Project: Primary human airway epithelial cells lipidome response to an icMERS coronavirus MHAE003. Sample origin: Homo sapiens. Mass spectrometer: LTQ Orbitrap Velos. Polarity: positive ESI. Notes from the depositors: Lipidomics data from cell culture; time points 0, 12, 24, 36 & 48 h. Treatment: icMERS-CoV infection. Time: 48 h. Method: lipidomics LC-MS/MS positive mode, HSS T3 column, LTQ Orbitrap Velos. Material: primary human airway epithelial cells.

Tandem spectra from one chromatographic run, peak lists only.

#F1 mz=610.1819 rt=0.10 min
(355.070 100) (285.010 27)
(221.084 25) (299.062 22)
(239.095 17) (149.045 15)
(281.051 10) (415.037 10)
(400.985 9) (418.996 9)
(167.055 5) (344.976 5)
(373.081 2) (489.055 2)

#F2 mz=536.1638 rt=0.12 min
(299.061 100) (281.051 50)
(149.045 43) (415.036 41)
(344.976 21) (167.055 16)
(359.028 14) (221.084 9)
(223.063 9) (341.018 7)
(239.094 6) (225.043 3)
(326.965 2) (503.104 2)

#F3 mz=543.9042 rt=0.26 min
(526.369 100) (481.513 98)
(499.363 85) (527.229 69)
(480.726 44) (525.648 29)
(498.406 27) (500.486 24)
(462.654 19) (463.493 19)
(423.516 18) (439.363 18)
(245.008 18) (497.459 16)

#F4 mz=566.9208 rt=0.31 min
(549.443 100) (526.053 89)
(522.246 66) (548.456 55)
(550.321 27) (485.468 23)
(427.094 19) (521.062 18)
(531.564 17) (523.190 16)
(504.180 16) (558.061 16)
(488.146 16) (507.320 15)

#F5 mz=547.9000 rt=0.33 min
(530.472 100) (529.707 79)
(485.446 54) (467.309 38)
(503.375 29) (449.360 18)
(476.231 17) (504.301 17)
(531.482 16) (501.595 15)
(511.270 14) (463.264 13)
(208.174 13) (499.452 12)

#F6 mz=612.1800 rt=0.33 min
(357.067 100) (355.070 65)
(356.070 42) (285.009 33)
(221.084 30) (299.062 26)
(149.045 26) (287.006 21)
(239.095 18) (301.059 15)
(417.036 14) (420.992 14)
(286.009 14) (402.982 13)

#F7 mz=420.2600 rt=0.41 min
(403.354 100) (357.306 97)
(402.272 91) (375.295 79)
(299.154 27) (321.308 24)
(376.123 23) (385.462 22)
(276.250 18) (360.417 18)
(294.369 15) (358.223 13)
(169.203 13) (377.263 11)

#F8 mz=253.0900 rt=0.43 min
(195.077 100) (180.186 100)
(181.229 94) (207.176 38)
(123.055 16) (183.136 14)
(177.184 10) (155.069 10)
(226.220 9) (189.238 8)
(233.176 7) (218.151 7)
(182.086 7) (190.902 6)

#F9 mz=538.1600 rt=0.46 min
(301.059 100) (149.045 86)
(299.061 78) (417.035 50)
(281.051 49) (283.048 48)
(300.062 40) (346.974 37)
(167.055 31) (151.041 22)
(361.026 20) (282.052 20)
(344.975 18) (345.977 12)

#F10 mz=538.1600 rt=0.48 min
(521.320 100) (505.295 34)
(283.135 11) (520.177 9)
(281.166 7) (282.241 2)
(504.373 2) (475.336 2)
(522.437 1) (506.828 1)
(440.406 1) (398.762 1)
(494.331 1) (506.163 1)

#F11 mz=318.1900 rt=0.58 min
(301.299 100) (273.302 39)
(300.303 27) (258.217 19)
(241.151 17) (244.179 11)
(282.734 9) (291.331 8)
(207.166 7) (277.101 7)
(235.066 6) (218.248 5)
(289.189 5) (302.022 5)

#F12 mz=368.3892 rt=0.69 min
(350.332 100) (351.376 47)
(327.255 32) (309.370 24)
(310.182 18) (323.360 12)
(271.137 8) (341.396 7)
(310.947 6) (281.338 6)
(307.343 6) (290.844 6)
(308.202 5) (293.770 5)

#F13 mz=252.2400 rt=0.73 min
(138.142 100) (235.275 14)
(193.137 6) (135.161 6)
(156.019 5) (154.179 4)
(207.110 3) (211.210 3)
(224.156 3) (164.143 3)
(162.184 2) (212.105 2)
(235.884 2) (139.018 2)

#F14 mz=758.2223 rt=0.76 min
(299.061 100) (149.045 79)
(359.029 74) (281.051 47)
(225.042 43) (221.084 42)
(344.976 41) (167.055 31)
(341.017 30) (285.009 26)
(355.070 26) (415.036 20)
(239.094 19) (184.074 11)

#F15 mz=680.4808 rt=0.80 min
(663.305 100) (662.372 98)
(621.819 70) (636.369 51)
(645.554 49) (623.545 49)
(498.881 39) (595.310 39)
(582.380 36) (624.798 35)
(494.350 35) (479.661 32)
(565.256 31) (495.500 31)

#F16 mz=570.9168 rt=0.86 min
(553.524 100) (552.568 82)
(507.525 57) (554.589 55)
(527.280 52) (510.831 49)
(530.222 40) (473.321 29)
(564.301 28) (435.286 20)
(481.286 20) (535.308 19)
(534.609 19) (511.454 18)

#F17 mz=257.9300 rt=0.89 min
(257.932 100) (106.928 11)
(127.833 9) (172.951 8)
(113.905 7) (156.060 7)

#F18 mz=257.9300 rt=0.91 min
(241.289 100) (240.278 61)
(217.001 34) (197.135 27)
(215.108 17) (239.264 16)
(157.960 8) (231.108 8)
(138.993 7) (182.075 6)
(229.978 6) (125.075 4)
(215.746 4) (141.183 4)

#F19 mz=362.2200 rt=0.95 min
(302.127 100) (299.321 98)
(344.196 92) (232.246 89)
(345.277 89) (317.285 54)
(300.069 30) (321.216 27)
(288.308 25) (305.359 23)
(227.230 17) (278.767 16)
(292.219 14) (303.145 14)

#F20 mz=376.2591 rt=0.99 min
(359.306 100) (331.341 90)
(341.350 41) (317.279 34)
(278.882 32) (291.123 21)
(246.239 20) (318.195 18)
(335.109 17) (295.250 17)
(271.331 16) (305.318 13)
(238.857 12) (316.230 12)

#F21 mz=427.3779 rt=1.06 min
(269.269 100) (287.311 23)
(409.265 17) (185.227 9)
(129.083 9) (410.125 9)
(367.243 8) (383.070 5)
(111.147 4) (342.207 4)
(381.723 4) (369.866 4)
(203.121 3) (384.215 3)

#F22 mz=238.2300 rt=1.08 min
(166.197 100) (139.170 61)
(124.144 43) (138.152 42)
(197.039 37) (221.150 18)
(196.147 15) (195.148 10)
(179.191 9) (180.184 8)
(194.199 7) (197.762 7)
(143.161 5) (112.985 4)

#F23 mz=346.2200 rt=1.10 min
(301.211 100) (329.328 98)
(328.265 78) (302.253 33)
(287.068 32) (286.205 31)
(199.877 24) (304.097 17)
(310.253 16) (305.004 14)
(258.157 14) (101.132 14)
(183.045 11) (317.979 10)

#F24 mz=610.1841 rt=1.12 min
(355.070 100) (285.009 28)
(221.084 25) (299.061 22)
(149.045 16) (239.095 16)
(281.051 12) (415.036 10)
(400.984 9) (418.995 8)
(167.055 6) (344.976 5)
(225.043 3) (489.056 2)

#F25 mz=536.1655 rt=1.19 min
(299.062 100) (281.051 52)
(149.045 48) (415.036 44)
(344.976 20) (167.055 18)
(359.028 16) (223.063 10)
(221.084 9) (341.018 7)
(239.095 6) (503.108 3)
(225.043 3) (355.070 2)

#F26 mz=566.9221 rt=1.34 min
(548.909 100) (507.053 81)
(526.137 69) (549.800 57)
(523.438 27) (469.478 25)
(521.847 22) (461.320 21)
(508.287 11) (509.320 11)
(511.509 11) (485.444 10)
(343.337 9) (487.055 9)

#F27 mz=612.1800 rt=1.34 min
(357.067 100) (355.069 67)
(356.070 38) (221.084 28)
(285.009 26) (149.045 24)
(299.062 22) (287.007 22)
(239.095 17) (301.058 16)
(417.034 15) (402.982 14)
(286.010 12) (420.993 12)

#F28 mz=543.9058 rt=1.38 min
(526.630 100) (525.812 35)
(481.231 30) (527.546 25)
(499.479 22) (484.493 17)
(498.811 16) (485.768 14)
(508.112 12) (500.319 12)
(223.032 10) (463.461 10)
(465.412 10) (446.380 9)

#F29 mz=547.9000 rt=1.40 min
(530.244 100) (531.303 22)
(503.459 19) (467.327 15)
(485.356 15) (418.451 12)
(504.565 11) (489.133 11)
(308.081 11) (488.337 10)
(471.529 10) (525.558 10)
(527.112 9) (502.737 8)

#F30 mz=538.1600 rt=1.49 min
(301.058 100) (149.045 80)
(299.061 80) (417.034 74)
(281.051 47) (283.048 46)
(300.062 38) (167.055 32)
(346.973 26) (282.051 24)
(151.042 23) (361.026 18)
(415.035 11) (223.065 10)

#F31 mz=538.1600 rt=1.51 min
(521.317 100) (505.305 46)
(520.596 19) (283.191 11)
(281.272 7) (282.190 6)
(504.306 5) (521.945 5)
(493.119 3) (506.000 3)
(475.475 2) (519.489 2)
(523.013 1) (441.188 1)

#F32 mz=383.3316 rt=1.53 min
(365.397 100) (366.322 48)
(327.298 44) (323.275 30)
(339.153 30) (320.868 16)
(368.941 14) (320.116 13)
(247.257 12) (347.713 12)
(325.861 12) (341.315 11)
(281.114 11) (337.805 11)

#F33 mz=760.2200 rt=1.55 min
(505.337 100) (281.237 66)
(283.165 57) (282.137 48)
(431.373 35) (575.735 28)
(503.160 28) (430.226 22)
(355.241 22) (742.860 21)
(429.326 17) (606.801 16)
(356.293 15) (504.154 13)

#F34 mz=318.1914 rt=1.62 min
(255.213 100) (137.148 57)
(259.139 53) (277.121 53)
(143.110 36) (258.187 35)
(241.257 32) (213.970 31)
(205.120 22) (288.891 21)
(141.158 21) (272.724 20)
(153.034 20) (316.343 19)

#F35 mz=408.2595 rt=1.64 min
(390.336 100) (363.260 82)
(349.233 41) (391.171 18)
(364.235 14) (291.312 14)
(115.143 12) (261.801 11)
(373.261 11) (348.408 11)
(319.270 10) (399.814 9)
(296.318 9) (346.217 9)

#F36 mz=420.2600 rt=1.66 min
(403.296 100) (402.194 85)
(357.408 32) (360.191 28)
(375.276 24) (378.855 23)
(361.110 22) (290.195 17)
(294.248 17) (343.229 16)
(384.258 15) (393.324 14)
(346.361 14) (299.310 13)

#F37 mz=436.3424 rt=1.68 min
(391.305 100) (418.208 24)
(419.041 24) (373.348 23)
(377.096 20) (393.141 17)
(376.241 15) (392.184 15)
(394.404 7) (347.931 7)
(239.982 6) (213.262 6)
(378.416 5) (324.988 5)

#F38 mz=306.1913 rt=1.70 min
(288.307 100) (261.292 42)
(278.285 34) (248.158 26)
(289.260 21) (204.190 17)
(289.969 16) (246.187 15)
(58.948 14) (265.907 13)
(221.061 12) (164.205 11)
(226.198 10) (95.977 8)

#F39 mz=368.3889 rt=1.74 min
(351.383 100) (327.069 97)
(309.303 37) (323.362 27)
(308.070 15) (322.370 15)
(341.419 11) (164.178 11)
(310.217 10) (360.114 9)
(298.772 9) (339.384 8)
(270.264 8) (321.090 7)

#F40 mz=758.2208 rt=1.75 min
(299.061 100) (359.028 77)
(149.045 63) (281.051 58)
(415.036 49) (355.069 42)
(221.084 40) (225.042 32)
(341.018 25) (239.095 23)
(167.055 22) (344.976 21)
(429.088 20) (285.010 15)

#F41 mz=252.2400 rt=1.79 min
(180.212 100) (138.180 37)
(153.189 31) (234.285 17)
(195.195 15) (208.171 6)
(113.090 6) (180.921 5)
(235.227 4) (211.075 4)
(138.970 4) (194.196 4)
(225.248 3) (192.225 3)

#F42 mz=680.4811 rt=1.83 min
(663.384 100) (662.414 78)
(624.633 47) (658.698 31)
(618.166 30) (644.198 28)
(620.827 28) (637.197 25)
(636.361 22) (578.625 19)
(649.957 18) (535.905 18)
(606.516 18) (622.244 17)

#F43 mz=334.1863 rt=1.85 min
(316.324 100) (271.310 82)
(215.235 62) (289.326 51)
(293.004 42) (231.084 34)
(211.037 34) (274.175 25)
(292.034 24) (263.738 22)
(270.316 20) (109.100 19)
(136.951 19) (299.357 16)

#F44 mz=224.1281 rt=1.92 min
(206.197 100) (166.121 47)
(165.206 38) (178.200 37)
(138.957 34) (196.137 27)
(182.138 22) (103.086 15)
(146.088 14) (147.157 12)
(179.991 11) (75.956 10)
(78.095 8) (121.010 8)

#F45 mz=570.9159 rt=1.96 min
(554.404 100) (553.311 97)
(507.513 52) (552.346 52)
(561.998 43) (530.066 39)
(511.373 34) (527.242 33)
(534.490 30) (513.234 26)
(508.514 25) (510.443 23)
(473.269 23) (221.759 22)

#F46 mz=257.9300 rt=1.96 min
(257.931 100) (98.975 58)
(154.941 56) (136.931 54)
(240.096 39) (178.038 38)
(243.925 37) (176.171 37)
(239.085 36) (152.938 36)
(214.959 32) (188.184 31)
(125.064 29)

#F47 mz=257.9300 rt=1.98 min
(240.243 100) (241.175 97)
(217.105 27) (173.190 23)
(242.084 10) (212.990 9)
(223.226 9) (137.166 8)
(216.259 8) (202.250 6)
(117.092 6) (127.165 6)
(230.221 5) (197.103 5)

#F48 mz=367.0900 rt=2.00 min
(349.361 100) (309.204 71)
(350.255 34) (304.290 19)
(307.314 17) (323.232 17)
(340.249 15) (207.228 13)
(322.391 9) (308.351 9)
(226.281 9) (165.185 8)
(335.260 8) (195.177 7)

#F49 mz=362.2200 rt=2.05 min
(317.246 100) (344.245 81)
(345.185 80) (299.370 76)
(232.293 31) (302.167 30)
(300.305 27) (304.257 25)
(281.233 24) (327.308 21)
(347.335 21) (318.364 15)
(316.341 14) (298.234 13)

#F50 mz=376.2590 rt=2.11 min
(359.202 100) (331.079 69)
(341.287 63) (313.115 37)
(316.883 18) (213.136 17)
(340.273 17) (357.238 14)
(293.272 14) (113.093 13)
(124.967 12) (297.283 12)
(332.225 11) (316.130 11)

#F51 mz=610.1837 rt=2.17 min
(355.070 100) (285.009 29)
(221.084 24) (299.062 21)
(239.095 17) (149.045 16)
(281.051 12) (400.985 10)
(415.036 9) (418.995 9)
(167.055 6) (344.976 6)
(225.042 3) (489.056 2)

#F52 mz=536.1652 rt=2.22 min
(299.061 100) (281.051 53)
(415.036 45) (149.045 44)
(344.976 22) (167.055 18)
(359.028 15) (223.063 10)
(221.084 9) (341.017 6)
(239.095 6) (225.042 3)
(355.070 3) (326.965 3)

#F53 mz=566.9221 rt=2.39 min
(526.076 100) (549.330 57)
(522.178 17) (548.420 15)
(507.093 13) (469.287 11)
(394.886 10) (436.321 8)
(485.377 8) (530.871 7)
(504.348 7) (467.433 7)
(509.195 7) (523.115 6)

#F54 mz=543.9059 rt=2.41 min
(526.284 100) (527.377 83)
(499.377 82) (486.289 64)
(525.638 49) (481.289 41)
(500.256 41) (484.170 38)
(512.329 32) (516.240 32)
(497.451 27) (468.045 26)
(282.277 25) (377.244 24)

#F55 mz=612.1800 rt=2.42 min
(357.068 100) (285.010 82)
(287.007 71) (355.070 67)
(149.045 62) (221.084 54)
(286.009 37) (299.062 35)
(356.071 34) (239.095 32)
(301.059 32) (402.984 25)
(281.051 24) (223.081 23)

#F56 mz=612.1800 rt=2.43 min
(357.163 100) (355.187 63)
(356.226 45) (579.272 10)
(595.369 9) (373.203 8)
(594.414 6) (281.183 5)
(371.359 5) (221.247 4)
(223.184 3) (357.996 3)
(450.251 3) (552.265 3)

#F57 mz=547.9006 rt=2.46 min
(530.478 100) (529.735 88)
(531.428 68) (488.111 50)
(485.215 40) (489.794 34)
(504.315 30) (473.445 26)
(399.387 20) (449.515 17)
(460.428 15) (440.275 13)
(407.447 12) (408.190 12)

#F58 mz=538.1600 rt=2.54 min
(301.059 100) (299.062 85)
(149.045 82) (417.034 65)
(283.048 50) (281.051 46)
(300.062 37) (346.974 33)
(167.055 29) (151.042 24)
(282.051 20) (361.027 18)
(344.976 14) (223.065 12)

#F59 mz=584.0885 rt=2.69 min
(576.100 100) (567.497 47)
(566.416 27) (539.395 14)
(521.472 12) (573.063 12)
(523.630 11) (549.413 9)
(565.377 8) (409.366 8)
(526.419 8) (538.312 7)
(482.483 7) (575.135 7)

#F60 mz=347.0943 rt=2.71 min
(329.284 100) (338.324 49)
(330.294 34) (235.061 26)
(302.324 24) (301.292 22)
(284.290 12) (311.313 12)
(283.327 10) (289.341 9)
(217.200 9) (291.282 9)
(319.327 8) (259.242 6)
